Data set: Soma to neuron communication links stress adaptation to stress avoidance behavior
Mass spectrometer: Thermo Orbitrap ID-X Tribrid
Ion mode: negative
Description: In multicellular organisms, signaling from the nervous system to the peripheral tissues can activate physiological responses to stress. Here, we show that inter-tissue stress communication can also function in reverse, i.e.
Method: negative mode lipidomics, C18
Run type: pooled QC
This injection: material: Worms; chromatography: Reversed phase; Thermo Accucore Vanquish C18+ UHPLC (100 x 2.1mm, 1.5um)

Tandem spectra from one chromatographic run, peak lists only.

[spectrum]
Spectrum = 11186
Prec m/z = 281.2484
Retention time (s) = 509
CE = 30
# m/z  intensidad
281.249  100
174.205  1

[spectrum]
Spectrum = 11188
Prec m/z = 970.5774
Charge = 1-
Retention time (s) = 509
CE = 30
# m/z  intensidad
141.017  100
305.248  5
718.032  4
966.195  3
688.462  3
568.066  3
139.989  3

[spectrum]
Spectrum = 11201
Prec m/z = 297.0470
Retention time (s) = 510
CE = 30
# m/z  intensidad
297.048  100
72.889  52
113.136  45
87.872  40

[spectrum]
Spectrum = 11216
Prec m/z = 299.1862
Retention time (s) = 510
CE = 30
# m/z  intensidad
299.190  100
59.014  80
87.009  47

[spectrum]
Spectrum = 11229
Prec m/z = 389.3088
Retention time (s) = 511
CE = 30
# m/z  intensidad
59.014  100
87.009  10
100.877  6
329.166  6

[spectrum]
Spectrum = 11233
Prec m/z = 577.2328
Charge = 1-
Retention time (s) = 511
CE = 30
# m/z  intensidad
493.139  100
561.200  80
577.229  48
89.066  26
68.020  21

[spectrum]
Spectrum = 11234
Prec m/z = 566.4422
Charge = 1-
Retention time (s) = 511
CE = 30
# m/z  intensidad
99.009  100

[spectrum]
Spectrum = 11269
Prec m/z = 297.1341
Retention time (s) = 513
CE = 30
# m/z  intensidad
297.244  100
297.281  22
297.174  7
297.048  5
297.206  4

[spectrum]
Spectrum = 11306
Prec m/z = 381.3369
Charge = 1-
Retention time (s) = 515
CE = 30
# m/z  intensidad
381.342  100
109.106  17
216.474  17

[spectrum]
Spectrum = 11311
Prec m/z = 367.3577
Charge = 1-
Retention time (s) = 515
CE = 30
# m/z  intensidad
367.359  100
323.156  22
199.853  19
199.828  16

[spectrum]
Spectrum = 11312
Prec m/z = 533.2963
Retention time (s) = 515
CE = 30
# m/z  intensidad
513.347  100
123.309  97
183.467  94
104.779  94
225.349  90
102.803  90

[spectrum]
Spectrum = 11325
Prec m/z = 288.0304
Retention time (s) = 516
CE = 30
# m/z  intensidad
59.014  100
227.973  17
203.972  11
185.963  5
228.978  2
149.907  2
64.902  2

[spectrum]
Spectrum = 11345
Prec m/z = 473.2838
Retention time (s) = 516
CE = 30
# m/z  intensidad
473.282  100
59.014  29
87.009  11
159.064  10
144.123  9

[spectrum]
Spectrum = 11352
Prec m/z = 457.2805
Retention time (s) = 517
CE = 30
# m/z  intensidad
59.014  100
110.854  50
149.031  41
161.881  41
53.066  40
370.888  39

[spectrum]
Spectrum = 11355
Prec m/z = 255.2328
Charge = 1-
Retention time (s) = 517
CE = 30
# m/z  intensidad
255.232  100
123.081  1

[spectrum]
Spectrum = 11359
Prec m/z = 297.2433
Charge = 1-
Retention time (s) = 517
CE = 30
# m/z  intensidad
297.243  100
127.149  4

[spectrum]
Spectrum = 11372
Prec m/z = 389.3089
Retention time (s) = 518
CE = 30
# m/z  intensidad
59.014  100
87.009  9
53.438  8
97.716  8
99.030  7

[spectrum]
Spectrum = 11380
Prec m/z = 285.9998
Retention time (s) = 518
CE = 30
# m/z  intensidad
59.014  100
239.261  34
107.305  28
71.467  27

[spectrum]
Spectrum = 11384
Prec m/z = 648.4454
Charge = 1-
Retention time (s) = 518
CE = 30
# m/z  intensidad
99.009  100
181.013  16
648.443  16
111.813  11
68.395  10
201.479  10
138.406  9

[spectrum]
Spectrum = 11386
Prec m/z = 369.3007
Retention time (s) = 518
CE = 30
# m/z  intensidad
369.304  100
59.014  49
143.771  24
106.538  23
70.656  20
121.639  19
66.921  19

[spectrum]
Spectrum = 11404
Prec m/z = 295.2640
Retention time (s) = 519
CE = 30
# m/z  intensidad
295.265  100
56.950  15
217.919  15

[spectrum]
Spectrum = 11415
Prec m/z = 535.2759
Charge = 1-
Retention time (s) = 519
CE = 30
# m/z  intensidad
59.014  100
293.802  76
374.332  73
342.815  71

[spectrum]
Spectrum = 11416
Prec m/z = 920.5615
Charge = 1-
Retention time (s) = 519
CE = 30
# m/z  intensidad
141.017  100
321.049  10
531.615  10
314.662  9
622.229  9

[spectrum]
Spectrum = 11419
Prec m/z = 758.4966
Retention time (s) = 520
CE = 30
# m/z  intensidad
293.212  100
297.245  88
279.234  74
281.250  53
280.236  51
253.217  42
265.219  36
267.233  35
237.240  17
392.217  16
539.634  16

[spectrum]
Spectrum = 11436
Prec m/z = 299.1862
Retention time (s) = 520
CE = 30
# m/z  intensidad
299.189  100
59.014  83
87.009  82
118.936  40
92.935  38
57.943  32

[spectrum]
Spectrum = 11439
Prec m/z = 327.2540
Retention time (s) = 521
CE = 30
# m/z  intensidad
327.257  100
59.014  37
113.060  14

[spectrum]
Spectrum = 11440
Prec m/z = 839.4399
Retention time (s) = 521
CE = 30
# m/z  intensidad
275.202  100
281.248  70
276.205  41
301.166  35
282.252  31
765.528  27
764.524  13
279.232  12
277.217  10
168.043  8
506.323  6
253.217  5
278.221  5
224.070  5
280.237  5
231.213  4
289.218  4
507.327  3
303.234  3
281.209  3
254.221  2
267.234  2

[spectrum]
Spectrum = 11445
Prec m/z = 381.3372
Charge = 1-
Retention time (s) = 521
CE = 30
# m/z  intensidad
381.341  100
185.582  16
169.021  15
105.830  15
84.599  13

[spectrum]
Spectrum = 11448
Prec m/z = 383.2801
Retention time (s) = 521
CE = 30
# m/z  intensidad
383.278  100
59.014  48
66.438  44
298.529  43
125.188  37
51.635  35
177.770  32
69.194  31

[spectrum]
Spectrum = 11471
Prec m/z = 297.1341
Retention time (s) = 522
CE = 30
# m/z  intensidad
59.014  100

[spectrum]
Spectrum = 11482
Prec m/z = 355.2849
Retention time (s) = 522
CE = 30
# m/z  intensidad
355.287  100
59.014  50
297.245  44
122.015  37

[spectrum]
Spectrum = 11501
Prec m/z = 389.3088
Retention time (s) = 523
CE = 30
# m/z  intensidad
59.014  100
87.009  10
130.865  7
142.102  6

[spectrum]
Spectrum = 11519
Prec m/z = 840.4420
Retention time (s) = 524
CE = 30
# m/z  intensidad
275.202  100
276.205  75
281.248  61
282.252  40
765.523  21
277.210  16
301.166  13
766.536  13
168.044  8
302.168  8
507.329  8
283.257  7
253.218  7
303.234  7
224.071  6
254.221  5
231.212  5
279.231  5
289.218  5
290.220  4
281.209  4
232.216  3

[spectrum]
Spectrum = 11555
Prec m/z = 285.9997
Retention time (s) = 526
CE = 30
# m/z  intensidad
59.014  100
117.007  23
104.102  23
193.066  22

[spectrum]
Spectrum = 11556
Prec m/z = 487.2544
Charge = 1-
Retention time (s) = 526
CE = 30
# m/z  intensidad
59.014  100
51.949  46
367.055  43
228.490  41
73.329  38

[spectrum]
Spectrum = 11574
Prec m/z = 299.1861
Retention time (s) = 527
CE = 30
# m/z  intensidad
299.188  100
59.014  87
87.009  67
73.029  46
81.043  38
292.328  36
204.868  34
189.854  33

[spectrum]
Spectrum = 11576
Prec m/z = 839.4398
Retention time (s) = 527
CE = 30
# m/z  intensidad
275.202  100
281.248  50
276.205  37
765.527  24
282.252  22
764.522  12
253.218  12
301.166  11
506.327  8
231.213  8
303.234  7
168.043  6
289.218  6
277.218  5
224.070  5
507.329  4
267.233  4
279.233  4
254.221  3
290.220  3
304.240  3
281.209  3

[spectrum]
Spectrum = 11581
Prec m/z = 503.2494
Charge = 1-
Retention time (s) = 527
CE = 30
# m/z  intensidad
59.014  100
113.060  45
175.092  43
120.027  39
58.044  37

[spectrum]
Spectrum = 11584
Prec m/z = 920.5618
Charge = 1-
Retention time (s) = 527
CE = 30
# m/z  intensidad
141.017  100
100.290  49
916.132  45
394.311  40

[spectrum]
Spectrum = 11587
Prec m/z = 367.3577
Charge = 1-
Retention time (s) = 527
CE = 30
# m/z  intensidad
367.363  100
252.467  18
59.014  18
65.503  17

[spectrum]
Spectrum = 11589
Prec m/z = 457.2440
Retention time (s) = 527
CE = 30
# m/z  intensidad
59.014  100
64.088  19
53.304  18
52.706  18
54.920  18
108.256  17
74.653  17
88.629  17
51.462  15

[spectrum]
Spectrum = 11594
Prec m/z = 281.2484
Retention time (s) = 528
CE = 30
# m/z  intensidad
281.248  100
50.955  1

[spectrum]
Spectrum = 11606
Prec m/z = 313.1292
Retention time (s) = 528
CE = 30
# m/z  intensidad
59.014  100
255.197  38
94.951  18
91.022  18
127.930  16
50.062  16
58.027  14

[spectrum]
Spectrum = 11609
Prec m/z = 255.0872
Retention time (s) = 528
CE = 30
# m/z  intensidad
211.133  100

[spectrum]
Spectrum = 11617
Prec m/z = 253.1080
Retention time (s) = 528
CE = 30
# m/z  intensidad
209.154  100
180.231  13
144.125  13
121.046  12
51.992  12

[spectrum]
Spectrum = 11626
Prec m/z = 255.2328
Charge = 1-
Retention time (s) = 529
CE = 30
# m/z  intensidad
255.232  100
87.009  1

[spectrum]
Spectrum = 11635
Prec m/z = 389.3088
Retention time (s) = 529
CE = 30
# m/z  intensidad
59.014  100
99.045  11
70.329  7
262.628  7
69.410  7

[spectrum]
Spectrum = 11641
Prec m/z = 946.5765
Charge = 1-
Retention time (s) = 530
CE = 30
# m/z  intensidad
141.017  100
856.185  16
554.090  16
611.140  14

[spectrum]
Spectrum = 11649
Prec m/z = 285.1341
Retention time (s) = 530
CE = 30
# m/z  intensidad
59.014  100
285.135  91
87.009  58
277.878  38
142.162  36

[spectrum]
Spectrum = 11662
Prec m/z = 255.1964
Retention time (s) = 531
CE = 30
# m/z  intensidad
255.197  100
59.014  4

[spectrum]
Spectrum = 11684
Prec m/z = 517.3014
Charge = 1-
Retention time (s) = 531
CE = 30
# m/z  intensidad
59.014  100
422.924  47
312.191  44
76.919  41
388.283  40
78.958  40

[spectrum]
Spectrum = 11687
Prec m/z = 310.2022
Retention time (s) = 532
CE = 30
# m/z  intensidad
98.025  100
190.507  52
108.866  52
173.897  50
118.499  47
59.321  46
66.415  46
101.259  42

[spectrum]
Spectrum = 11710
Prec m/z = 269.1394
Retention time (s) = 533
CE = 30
# m/z  intensidad
239.780  100

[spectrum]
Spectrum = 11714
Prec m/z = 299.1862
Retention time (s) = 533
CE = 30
# m/z  intensidad
299.188  100
59.014  57
87.009  45
171.902  41
50.949  38
53.910  38

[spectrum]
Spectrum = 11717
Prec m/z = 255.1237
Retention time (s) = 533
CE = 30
# m/z  intensidad
255.124  100
166.036  49

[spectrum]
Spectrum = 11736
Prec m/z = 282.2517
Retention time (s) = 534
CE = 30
# m/z  intensidad
282.252  100
134.822  7
119.652  7
70.258  6
78.075  6

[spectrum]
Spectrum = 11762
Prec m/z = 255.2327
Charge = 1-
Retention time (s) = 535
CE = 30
# m/z  intensidad
255.232  100
87.009  1

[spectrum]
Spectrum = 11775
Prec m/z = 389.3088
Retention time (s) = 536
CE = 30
# m/z  intensidad
59.014  100
87.009  11
339.990  7
63.969  6

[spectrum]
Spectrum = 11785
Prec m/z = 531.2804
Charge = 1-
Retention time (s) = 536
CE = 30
# m/z  intensidad
59.014  100
342.705  70
58.253  66
355.251  65

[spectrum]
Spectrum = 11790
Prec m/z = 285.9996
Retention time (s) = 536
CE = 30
# m/z  intensidad
59.014  100
122.164  22
195.909  22

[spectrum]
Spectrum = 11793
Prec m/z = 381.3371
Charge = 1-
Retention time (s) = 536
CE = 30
# m/z  intensidad
381.334  100
124.297  14
283.336  12

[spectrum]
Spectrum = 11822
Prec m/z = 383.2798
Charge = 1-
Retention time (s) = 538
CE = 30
# m/z  intensidad
383.283  100
59.014  84
169.205  52

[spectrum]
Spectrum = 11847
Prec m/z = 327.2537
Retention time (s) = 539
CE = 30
# m/z  intensidad
327.257  100
59.014  46
309.245  20
283.157  19
113.061  19
